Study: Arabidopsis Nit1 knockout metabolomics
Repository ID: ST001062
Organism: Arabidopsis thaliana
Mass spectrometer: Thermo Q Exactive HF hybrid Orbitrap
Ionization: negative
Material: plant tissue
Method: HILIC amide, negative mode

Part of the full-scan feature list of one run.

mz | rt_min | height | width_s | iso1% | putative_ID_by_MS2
254.9818 | 1.24 | 1.6e7 | 2 | 6 | C6H7O9S-
112.9844 | 1.26 | 6.8e8 | 1 | 2 |
226.9783 | 1.26 | 2.3e7 | 2 | 4 | C4HF6O4-
248.9605 | 1.26 | 5.3e6 | 2 | - | C4F6NaO4-
212.9105 | 1.26 | 5.1e6 | 2 | - |
68.9944 | 1.27 | 1.6e8 | 1 | 1 |
495.0763 | 1.28 | 5.5e6 | 2 | 23 | C19H18F3O12-
219.0144 | 1.28 | 4.4e7 | 2 | 7 | C7H7O8-
287.0023 | 1.28 | 3.9e7 | 2 | 9 |
223.0610 | 1.28 | 1.5e7 | 2 | 13 | Sinapic acid, C11H12O5 [M-H]-
381.0831 | 1.28 | 5.5e6 | 2 | 19 | C17H17O10-
137.0234 | 1.31 | 1.8e7 | 2 | 8 |
495.0763 | 1.33 | 1.2e7 | 2 | 21 | C19H18F3O12-
381.0831 | 1.33 | 7.5e6 | 2 | 19 | C17H17O10-
427.0885 | 1.33 | 7.4e6 | 2 | 19 |
68.9945 | 1.33 | 7.3e6 | 4 | - |
417.0600 | 1.33 | 6.1e6 | 2 | 18 |
187.0970 | 1.35 | 5.3e6 | 2 | - | Azelaic acid, C9H16O4 [M-H]-
448.0867 | 1.35 | 5.0e6 | 2 | - |
88.9691 | 1.36 | 6.0e6 | 2 | - |
285.0190 | 1.36 | 4.5e6 | 2 | - |
163.0240 | 1.36 | 1.2e7 | 1 | - |
314.0134 | 1.36 | 1.0e7 | 2 | 10 |
263.0161 | 1.36 | 7.2e6 | 1 | 8 |
235.9968 | 1.36 | 5.9e6 | 1 | - |
173.0085 | 1.36 | 4.9e6 | 2 | 6 |
61.9870 | 1.36 | 4.7e6 | 3 | - |
200.0197 | 1.36 | 4.6e6 | 2 | - |
186.1130 | 1.36 | 4.4e6 | 2 | 11 |
226.0034 | 1.37 | 2.4e7 | 2 | 5 |
175.0241 | 1.37 | 4.4e6 | 3 | 7 |
211.9876 | 1.38 | 1.1e7 | 2 | 5 |
205.0350 | 1.38 | 5.5e6 | 2 | 7 | C7H9O7-
591.1731 | 1.40 | 1.2e7 | 4 | 32 |
61.9871 | 1.40 | 4.8e6 | 6 | - |
129.0183 | 1.42 | 6.5e6 | 2 | 5 | C5H5O4-
254.9818 | 1.42 | 6.0e6 | 6 | 7 | C6H7O9S-
155.0341 | 1.48 | 4.6e6 | 1 | - | C7H7O4-
100.9325 | 1.49 | 6.5e6 | 16 | - |
155.0341 | 1.50 | 1.2e7 | 2 | 8 | C7H7O4-
178.0359 | 1.51 | 4.7e6 | 3 | 7 |
134.8643 | 1.66 | 5.2e6 | 2 | - |
132.8669 | 1.66 | 5.0e6 | 3 | - |
103.0389 | 1.67 | 5.0e6 | 2 | 4 |
61.9870 | 1.91 | 8.1e6 | 2 | - |
61.9870 | 1.92 | 1.4e7 | 2 | - |
61.9870 | 1.92 | 3.2e7 | 2 | - |
61.9870 | 1.94 | 6.2e7 | 1 | - |
61.9870 | 1.96 | 1.3e8 | 2 | - |
61.9870 | 1.99 | 2.4e8 | 2 | - |
61.9869 | 2.03 | 4.1e8 | 3 | - |
463.1464 | 2.03 | 7.3e6 | 5 | - | C19H27O13-
61.9870 | 2.05 | 4.6e8 | 1 | - |
480.1364 | 2.05 | 3.9e7 | 6 | 21 |
61.9869 | 2.08 | 5.7e8 | 2 | - |
63.9913 | 2.09 | 4.6e6 | 3 | - |
415.1000 | 2.13 | 6.2e6 | 4 | 19 |
63.9912 | 2.14 | 5.8e6 | 2 | - |
61.9870 | 2.15 | 8.7e8 | 8 | - |
448.1829 | 2.17 | 1.0e8 | 5 | 21 |
346.0783 | 2.17 | 4.5e6 | 5 | 18 |
146.9650 | 2.18 | 6.8e6 | 16 | - |
248.8937 | 2.20 | 7.1e6 | 16 | - |
432.1876 | 2.20 | 4.5e6 | 6 | 22 |
61.9870 | 2.20 | 8.7e8 | 3 | - |
63.9913 | 2.20 | 7.3e6 | 4 | - |
186.9052 | 2.20 | 4.6e6 | 12 | - |
61.9870 | 2.24 | 1.0e9 | 2 | - |
161.9128 | 2.24 | 1.2e7 | 12 | - |
61.9870 | 2.28 | 1.0e9 | 2 | - |
61.9870 | 2.29 | 1.1e9 | 2 | - |
61.9870 | 2.32 | 1.1e9 | 2 | - |
161.9128 | 2.33 | 1.2e7 | 6 | - |
63.9912 | 2.33 | 9.7e6 | 2 | - |
61.9870 | 2.34 | 1.2e9 | 2 | - |
61.9870 | 2.38 | 1.3e9 | 2 | - |
63.9913 | 2.38 | 1.1e7 | 6 | - |
146.9650 | 2.38 | 7.3e6 | 8 | - |
61.9779 | 2.42 | 1.8e7 | 3 | - |
61.9961 | 2.43 | 1.5e7 | 5 | - |
274.1197 | 2.46 | 5.9e6 | 3 | - |
61.9870 | 2.46 | 1.4e9 | 2 | - |
161.9128 | 2.49 | 1.3e7 | 12 | - |
480.1365 | 2.49 | 1.1e7 | 6 | 18 |
146.9650 | 2.49 | 8.3e6 | 10 | - |
61.9870 | 2.50 | 1.5e9 | 2 | - |
61.9870 | 2.52 | 1.4e9 | 2 | - |
61.9870 | 2.53 | 1.5e9 | 2 | - |
448.1830 | 2.55 | 2.1e7 | 6 | 19 |
61.9870 | 2.59 | 1.5e9 | 1 | - |
61.9870 | 2.61 | 1.6e9 | 4 | - |
61.9870 | 2.66 | 1.6e9 | 2 | - |
61.9870 | 2.68 | 1.7e9 | 2 | - |
61.9870 | 2.69 | 1.7e9 | 3 | - |
161.9128 | 2.69 | 1.2e7 | 11 | - |
146.9650 | 2.69 | 1.0e7 | 26 | - |
61.9870 | 2.73 | 1.7e9 | 2 | - |
61.9870 | 2.75 | 1.8e9 | 6 | - |
61.9958 | 2.79 | 2.2e7 | 4 | - |
63.9913 | 2.79 | 1.5e7 | 25 | - |
161.9128 | 2.81 | 9.7e6 | 13 | - |
61.9870 | 2.82 | 1.8e9 | 4 | - |
61.9870 | 2.87 | 1.8e9 | 6 | - |
61.9870 | 2.88 | 1.8e9 | 2 | - |
448.1102 | 2.90 | 1.3e8 | 5 | 20 |
61.9870 | 2.95 | 1.7e9 | 2 | - |
61.9870 | 2.96 | 1.9e9 | 2 | - |
61.9870 | 2.99 | 2.0e9 | 5 | 0 |
161.9128 | 3.01 | 1.1e7 | 3 | - |
146.9650 | 3.01 | 1.1e7 | 2 | - |
241.9110 | 3.01 | 6.2e6 | 2 | - |
449.1865 | 3.02 | 8.5e6 | 5 | - |
61.9870 | 3.03 | 1.9e9 | 2 | - |
61.9870 | 3.05 | 2.0e9 | 4 | - |
448.1831 | 3.05 | 3.4e7 | 5 | - |
61.9870 | 3.07 | 1.9e9 | 2 | - |
63.9913 | 3.08 | 1.7e7 | 4 | - |
61.9870 | 3.09 | 1.9e9 | 2 | - |
228.0837 | 3.09 | 1.1e7 | 3 | - |
61.9870 | 3.10 | 1.9e9 | 2 | - |
61.9870 | 3.14 | 2.2e9 | 3 | - |
63.9913 | 3.15 | 1.8e7 | 5 | - |
61.9870 | 3.16 | 2.1e9 | 4 | - |
63.9913 | 3.19 | 1.5e7 | 2 | - |
146.9650 | 3.19 | 1.2e7 | 13 | - |
61.9870 | 3.21 | 2.0e9 | 2 | - |
61.9870 | 3.23 | 2.1e9 | 2 | - |
61.9870 | 3.26 | 2.1e9 | 2 | - |
61.9870 | 3.27 | 2.0e9 | 3 | - |
61.9870 | 3.29 | 2.0e9 | 2 | - |
63.9913 | 3.29 | 1.8e7 | 5 | - |
62.9840 | 3.31 | 9.3e6 | 64 | - |
61.9870 | 3.32 | 2.1e9 | 5 | - |
281.0993 | 3.32 | 2.5e7 | 5 | 10 | C9H17N2O8-
218.1031 | 3.32 | 6.8e6 | 5 | 10 | pantothenic acid, C9H17NO5 [M-H]-
61.9902 | 3.35 | 8.1e6 | 2 | - |
61.9838 | 3.36 | 5.0e6 | 5 | - |
61.9964 | 3.37 | 1.4e7 | 2 | - |
449.1137 | 3.37 | 1.1e7 | 9 | - |
61.9870 | 3.40 | 2.2e9 | 3 | - |
63.9912 | 3.40 | 1.8e7 | 6 | - |
448.1103 | 3.40 | 6.5e7 | 9 | - |
61.9870 | 3.41 | 2.1e9 | 2 | - |
103.9190 | 3.41 | 4.4e6 | 14 | - |
241.8990 | 3.44 | 7.3e7 | 11 | 2 |
195.9056 | 3.44 | 2.6e7 | 6 | 1 |
241.9108 | 3.44 | 1.3e7 | 6 | - |
240.9021 | 3.44 | 8.3e6 | 6 | - |
245.8949 | 3.44 | 6.0e6 | 27 | - |
239.9037 | 3.44 | 4.6e6 | 6 | - |
61.9870 | 3.45 | 2.2e9 | 2 | - |
448.1830 | 3.45 | 3.0e7 | 6 | 21 |
213.9163 | 3.45 | 6.3e6 | 6 | - |
61.9870 | 3.47 | 2.1e9 | 2 | - |
61.9870 | 3.49 | 2.2e9 | 3 | - |
146.9650 | 3.51 | 9.9e6 | 11 | - |
61.9870 | 3.53 | 2.2e9 | 2 | - |
63.9913 | 3.53 | 2.1e7 | 7 | - |
62.9840 | 3.53 | 1.0e7 | 12 | - |
182.0453 | 3.54 | 4.6e6 | 2 | - |
307.0861 | 3.55 | 3.6e7 | 2 | - |
211.0358 | 3.55 | 1.0e7 | 2 | - | C8H7N2O5-
72.9918 | 3.55 | 8.1e6 | 2 | - |
133.9907 | 3.55 | 6.2e6 | 1 | - |
309.1016 | 3.55 | 5.0e6 | 2 | - |
122.9747 | 3.55 | 4.5e6 | 2 | - |
154.0137 | 3.55 | 4.3e6 | 1 | - |
214.8798 | 3.57 | 6.4e6 | 15 | 2 |
128.0343 | 3.58 | 1.3e7 | 14 | 6 |
61.9870 | 3.64 | 6.9e7 | 6 | - |
197.8075 | 3.64 | 7.3e6 | 29 | 2 |
195.8105 | 3.64 | 5.8e6 | 29 | 2 |
61.9870 | 3.71 | 4.2e7 | 5 | - |
219.0443 | 3.73 | 1.0e7 | 10 | 8 |
61.9870 | 3.74 | 3.5e7 | 2 | - |
89.0232 | 3.74 | 5.9e6 | 11 | - |
106.9797 | 3.77 | 1.4e7 | 3 | - |
89.0232 | 3.79 | 5.5e6 | 7 | 4 |
106.9797 | 3.83 | 1.8e7 | 5 | 2 |
128.0343 | 3.83 | 9.6e6 | 14 | - | C5H6NO3-
61.9871 | 3.87 | 2.7e7 | 3 | - |
73.0282 | 3.88 | 5.9e6 | 2 | - |
61.9871 | 3.90 | 2.9e7 | 4 | - |
99.0076 | 3.91 | 4.6e6 | 6 | 5 |
117.0182 | 3.92 | 1.7e8 | 6 | 5 | C4H5O4-
73.0282 | 3.92 | 7.7e6 | 3 | 4 |
253.0931 | 3.98 | 5.3e6 | 7 | 10 |
61.9870 | 4.07 | 2.4e7 | 2 | - |
377.1012 | 4.10 | 9.0e6 | 7 | 18 |
404.1202 | 4.10 | 5.8e6 | 7 | 19 |
387.1301 | 4.11 | 5.1e7 | 8 | 18 |
61.9871 | 4.11 | 2.2e7 | 2 | - |
61.9870 | 4.16 | 2.2e7 | 2 | - |
99.0076 | 4.16 | 8.0e6 | 2 | - |
129.0183 | 4.16 | 7.3e6 | 2 | - | C5H5O4-
99.0076 | 4.20 | 2.6e7 | 2 | - |
129.0183 | 4.20 | 2.5e7 | 2 | - | C5H5O4-
112.9869 | 4.21 | 1.1e7 | 3 | - |
71.0126 | 4.22 | 5.8e6 | 3 | - |
254.0155 | 4.26 | 6.6e7 | 11 | 6 |
99.0076 | 4.26 | 4.4e7 | 8 | 4 |
129.0183 | 4.26 | 4.3e7 | 9 | 5 | C5H5O4-
111.0076 | 4.26 | 2.3e7 | 10 | 5 |
112.9869 | 4.26 | 2.1e7 | 5 | 5 |
219.0144 | 4.26 | 1.7e7 | 7 | 8 | C7H7O8-
191.0192 | 4.26 | 1.5e7 | 10 | 8 | C6H7O7-
71.0126 | 4.26 | 1.0e7 | 7 | 3 |
85.0283 | 4.26 | 9.9e6 | 5 | 6 |
237.0252 | 4.26 | 8.8e6 | 10 | - |
236.0048 | 4.26 | 8.0e6 | 11 | 7 |
173.0084 | 4.26 | 1.3e8 | 9 | 6 |
226.9963 | 4.26 | 9.4e7 | 7 | 6 |
61.9870 | 4.26 | 3.4e7 | 7 | - |
103.0025 | 4.26 | 2.7e7 | 17 | 4 |
122.9747 | 4.26 | 7.2e6 | 6 | 3 | C2H3O4S-
175.0241 | 4.26 | 6.9e6 | 8 | 7 |
145.0133 | 4.26 | 6.7e6 | 10 | 7 |
183.9994 | 4.26 | 4.4e6 | 7 | - | C5H2N3O5-
142.9976 | 4.27 | 7.0e7 | 9 | 6 | C5H3O5-
347.0259 | 4.27 | 5.0e7 | 8 | 14 | C12H11O12-
365.0365 | 4.27 | 1.8e7 | 8 | 13 | C12H13O13-
383.0472 | 4.27 | 4.9e6 | 9 | 14 |
61.9870 | 4.29 | 2.3e7 | 3 | - |
85.0283 | 4.31 | 7.0e6 | 9 | - |
270.9463 | 4.33 | 2.9e7 | 5 | 7 |
80.9155 | 4.33 | 4.6e6 | 4 | - |
387.1302 | 4.34 | 4.4e7 | 6 | 19 |
207.0296 | 4.34 | 2.9e7 | 5 | 12 | C10H7O5-
295.0309 | 4.34 | 1.0e7 | 16 | 10 |
61.9870 | 4.40 | 1.9e7 | 4 | - |
61.9870 | 4.45 | 1.7e7 | 3 | - |
134.0462 | 4.45 | 5.5e6 | 7 | 6 |
61.9871 | 4.50 | 1.5e7 | 2 | - |
61.9870 | 4.52 | 1.3e7 | 2 | - |
61.9870 | 4.57 | 1.5e7 | 3 | - |
61.9871 | 4.60 | 1.5e7 | 2 | - |
129.0183 | 4.64 | 3.9e7 | 2 | - | C5H5O4-
226.9963 | 4.64 | 9.7e7 | 7 | 7 |
175.0241 | 4.66 | 6.4e6 | 5 | 7 |
173.0084 | 4.67 | 1.4e8 | 5 | 7 |
142.9976 | 4.67 | 7.1e7 | 4 | 6 | C5H3O5-
347.0259 | 4.67 | 5.5e7 | 4 | 13 | C12H11O12-
129.0183 | 4.67 | 4.0e7 | 5 | 6 | C5H5O4-
99.0076 | 4.67 | 3.7e7 | 5 | 5 |
111.0076 | 4.67 | 2.0e7 | 5 | 6 |
365.0365 | 4.67 | 2.0e7 | 4 | 14 | C12H13O13-
191.0192 | 4.67 | 1.4e7 | 7 | 8 |
103.0025 | 4.67 | 9.2e6 | 4 | - |
71.0126 | 4.67 | 8.5e6 | 7 | 4 |
85.0283 | 4.67 | 8.2e6 | 4 | 6 |
237.0252 | 4.67 | 6.4e6 | 7 | 9 |
383.0472 | 4.67 | 5.7e6 | 4 | 15 |
476.1093 | 4.67 | 9.0e7 | 7 | 20 | (Methylsulfanyl)octyl glucosinolate, C16H31NO9S3 [M-H]-
254.0155 | 4.67 | 5.6e7 | 14 | 7 |
61.9870 | 4.67 | 2.2e7 | 6 | - |
112.9869 | 4.67 | 1.7e7 | 5 | - |
219.0144 | 4.67 | 1.5e7 | 7 | 9 | C7H7O8-
145.0133 | 4.67 | 6.9e6 | 7 | 6 |
112.9869 | 4.75 | 8.2e6 | 1 | - |
61.9870 | 4.79 | 1.9e7 | 5 | - |
61.9870 | 4.81 | 1.7e7 | 5 | - |
112.9869 | 4.86 | 6.5e6 | 4 | - |
175.0241 | 4.86 | 5.1e6 | 5 | 6 |
194.1029 | 4.88 | 8.3e6 | 6 | 8 |
112.9869 | 4.89 | 5.8e6 | 9 | - |
61.9871 | 4.90 | 1.2e7 | 3 | - |
237.0404 | 4.92 | 3.0e7 | 4 | 12 |
121.0284 | 4.92 | 1.7e7 | 4 | 7 |
61.9870 | 4.92 | 1.4e7 | 2 | - |
89.0232 | 4.95 | 7.5e6 | 4 | 3 |
61.9871 | 4.96 | 1.2e7 | 3 | - |
117.0182 | 4.96 | 1.1e7 | 3 | 4 | C4H5O4-
189.0035 | 4.96 | 1.8e7 | 3 | 7 | C6H5O7-
379.0159 | 4.96 | 7.9e6 | 2 | 13 |
161.0084 | 4.96 | 5.2e6 | 3 | 6 | C5H5O6-
61.9870 | 4.98 | 1.2e7 | 1 | - |
353.9963 | 4.99 | 1.3e7 | 6 | 11 |
462.0939 | 4.99 | 1.3e7 | 4 | 18 | 7-methylthioheptyl glucosinolate, C15H29NO9S3 [M-H]-
161.9681 | 4.99 | 1.2e7 | 6 | 4 |
476.1093 | 5.01 | 6.1e7 | 3 | 19 | (Methylsulfanyl)octyl glucosinolate, C16H31NO9S3 [M-H]-
61.9870 | 5.03 | 1.6e7 | 4 | - |
181.0136 | 5.03 | 8.0e6 | 4 | 9 |
226.9963 | 5.08 | 3.2e7 | 6 | 7 |
295.0309 | 5.08 | 8.7e6 | 4 | 9 |
61.9870 | 5.09 | 1.6e7 | 5 | - |
99.0076 | 5.09 | 1.1e7 | 19 | 5 |
364.1255 | 5.09 | 9.4e6 | 5 | 16 | C14H22NO10-
112.9869 | 5.09 | 4.6e6 | 3 | - |
87.0075 | 5.11 | 7.6e6 | 3 | 4 |
129.0183 | 5.12 | 8.1e6 | 9 | - | C5H5O4-
416.1060 | 5.12 | 6.0e6 | 3 | 17 | C14H26NO9S2-
279.0360 | 5.13 | 9.0e6 | 6 | 11 | C9H11O10-
87.0075 | 5.13 | 8.6e6 | 4 | 4 |
462.0939 | 5.15 | 2.3e7 | 3 | 17 | 7-methylthioheptyl glucosinolate, C15H29NO9S3 [M-H]-
96.9589 | 5.15 | 6.1e6 | 3 | - |
61.9870 | 5.17 | 1.1e7 | 3 | - |
87.0075 | 5.17 | 5.2e6 | 3 | - |
61.9870 | 5.21 | 1.3e7 | 1 | - |
61.9870 | 5.21 | 1.5e7 | 1 | - |
341.0849 | 5.24 | 1.5e7 | 4 | 13 |
297.1193 | 5.24 | 4.3e6 | 5 | 12 |
477.0646 | 5.27 | 2.9e8 | 3 | 20 |
254.0155 | 5.27 | 4.1e7 | 26 | 7 |
61.9870 | 5.27 | 1.7e7 | 5 | - |
96.9589 | 5.27 | 1.2e7 | 2 | - |
557.0218 | 5.27 | 7.6e6 | 2 | 19 |
299.9855 | 5.27 | 4.7e6 | 2 | 6 |
402.0901 | 5.30 | 1.5e7 | 2 | 14 |
129.0183 | 5.31 | 7.0e6 | 7 | - | C5H5O4-
61.9870 | 5.33 | 1.3e7 | 4 | - |
448.0780 | 5.33 | 9.2e6 | 3 | 17 | Glucolesquerellin, C14H27NO9S3 [M-H]-
494.0803 | 5.34 | 1.6e7 | 2 | 20 | C18H24NO11S2-
61.9870 | 5.35 | 1.3e7 | 1 | - |
61.9870 | 5.38 | 1.3e7 | 3 | - |
61.9870 | 5.40 | 1.1e7 | 6 | - |
207.0295 | 5.40 | 4.7e6 | 4 | 12 | C10H7O5-
133.0132 | 5.43 | 1.6e7 | 3 | 4 | C4H5O5-
339.0722 | 5.44 | 2.0e8 | 6 | 16 | C15H15O9-
223.0609 | 5.44 | 3.5e7 | 6 | 11 | C11H11O5-
133.0132 | 5.45 | 1.5e7 | 2 | 4 | C4H5O5-
480.0645 | 5.46 | 1.2e7 | 3 | 21 | Glucomalcomiin, C17H23NO11S2 [M-H]-
133.0132 | 5.47 | 1.3e7 | 1 | - | C4H5O5-
422.0591 | 5.48 | 1.8e7 | 4 | 17 | Gluconasturtiin, C15H21NO9S2 [M-H]-
61.9870 | 5.49 | 8.6e6 | 2 | - |
434.0622 | 5.51 | 6.1e7 | 4 | 16 | C13H24NO9S3-
309.1194 | 5.52 | 8.2e6 | 4 | 14 |
388.0746 | 5.53 | 1.6e7 | 2 | 13 |
157.0358 | 5.53 | 3.1e7 | 4 | 5 | C4H5N4O3-
61.9870 | 5.55 | 1.4e7 | 5 | - |
211.0245 | 5.56 | 5.0e6 | 4 | 11 | C9H7O6-
129.0183 | 5.60 | 4.6e6 | 8 | - | C5H5O4-
309.1195 | 5.61 | 1.1e7 | 4 | 15 |
61.9870 | 5.62 | 1.3e7 | 4 | - |
254.0155 | 5.68 | 4.2e7 | 14 | 7 |
226.9962 | 5.68 | 1.9e7 | 13 | 7 |
61.9870 | 5.68 | 1.5e7 | 4 | - |
236.0048 | 5.68 | 5.7e6 | 14 | 6 |
129.0183 | 5.68 | 4.7e6 | 3 | - | C5H5O4-
61.9870 | 5.70 | 1.1e7 | 2 | - |
420.0465 | 5.74 | 4.5e8 | 3 | 15 |
500.0037 | 5.74 | 1.2e7 | 4 | 16 |
96.9589 | 5.74 | 9.5e6 | 4 | - |
841.1019 | 5.74 | 5.5e6 | 3 | 27 |
105.0114 | 5.74 | 5.1e6 | 3 | - |
61.9870 | 5.76 | 1.2e7 | 5 | - |
61.9870 | 5.78 | 1.3e7 | 2 | - |
61.9870 | 5.79 | 1.4e7 | 2 | - |
61.9870 | 5.83 | 1.3e7 | 5 | - |
173.0084 | 5.84 | 5.8e6 | 9 | - |
226.9962 | 5.84 | 1.4e7 | 9 | 7 |
151.0603 | 5.85 | 5.8e6 | 5 | 6 |
374.0587 | 5.88 | 6.6e6 | 3 | 13 |
339.1083 | 5.88 | 5.1e6 | 5 | 17 |
149.0234 | 5.91 | 4.4e6 | 2 | - |
339.0721 | 5.94 | 4.7e8 | 5 | 17 | Sinapoyl malate, C15H16O9 [M-H]-
223.0609 | 5.94 | 2.4e8 | 5 | 12 |
679.1529 | 5.94 | 6.1e7 | 4 | 33 | C30H31O18-
531.0997 | 5.94 | 2.5e7 | 6 | 20 |
149.0234 | 5.94 | 7.1e6 | 3 | 9 |
84.7677 | 5.94 | 5.2e6 | 5 | - |
437.0399 | 5.97 | 1.3e7 | 2 | 14 | C15H17O13S-
477.0647 | 5.97 | 8.3e7 | 3 | 20 |
96.9589 | 5.97 | 3.6e7 | 3 | - |
447.0540 | 6.01 | 2.0e8 | 3 | 19 |
299.9855 | 6.01 | 1.0e7 | 4 | 6 |
406.0308 | 6.03 | 3.7e7 | 2 | 13 | 3-Methylthio-n-propyl glucosinolate, C11H21NO9S3 [M-H]-
61.9870 | 6.04 | 7.8e6 | 5 | - |
226.9962 | 6.10 | 1.1e7 | 9 | 7 |
61.9870 | 6.10 | 1.1e7 | 6 | - |
61.9870 | 6.12 | 1.1e7 | 4 | - |
254.0154 | 6.15 | 2.3e7 | 10 | 7 |
61.9871 | 6.16 | 9.7e6 | 4 | - |
61.9870 | 6.19 | 1.0e7 | 5 | - |
386.0767 | 6.20 | 6.1e7 | 8 | 14 |
194.0561 | 6.20 | 2.6e7 | 2 | - |
534.1293 | 6.20 | 5.2e6 | 7 | 25 |
79.9559 | 6.21 | 1.6e7 | 2 | - |
194.0486 | 6.23 | 2.4e9 | 4 | 6 | C6H13NO4S [M-H]-
389.1062 | 6.23 | 2.6e8 | 4 | 14 |
195.0479 | 6.23 | 1.2e7 | 5 | - |
194.0948 | 6.26 | 8.5e6 | 5 | - |
61.9870 | 6.29 | 6.7e6 | 3 | - |
283.1037 | 6.29 | 4.7e6 | 3 | 11 |
61.9871 | 6.32 | 8.1e6 | 2 | - |
61.9870 | 6.37 | 9.0e6 | 2 | - |
339.1087 | 6.43 | 1.8e7 | 4 | 18 |
61.9870 | 6.43 | 1.1e7 | 4 | - |
161.0447 | 6.43 | 1.1e7 | 11 | 7 | C6H9O5-
61.9871 | 6.47 | 9.0e6 | 3 | - |
61.9870 | 6.49 | 8.8e6 | 2 | - |
254.0155 | 6.52 | 1.7e7 | 15 | 7 |
197.8075 | 6.56 | 1.1e7 | 4 | 3 |
195.8105 | 6.56 | 9.2e6 | 4 | 2 |
492.1043 | 6.58 | 1.4e8 | 3 | 19 | (Methylsulfinyl)octyl glucosinolate, C16H31NO10S3 [M-H]-
226.9962 | 6.59 | 1.1e8 | 7 | 7 |
160.8412 | 6.59 | 1.4e7 | 7 | 4 |
173.0085 | 6.59 | 7.8e6 | 7 | - |
142.9977 | 6.59 | 6.8e6 | 6 | - | C5H3O5-
208.9855 | 6.59 | 5.9e6 | 5 | - |
191.0192 | 6.59 | 5.2e6 | 7 | - | C6H7O7-
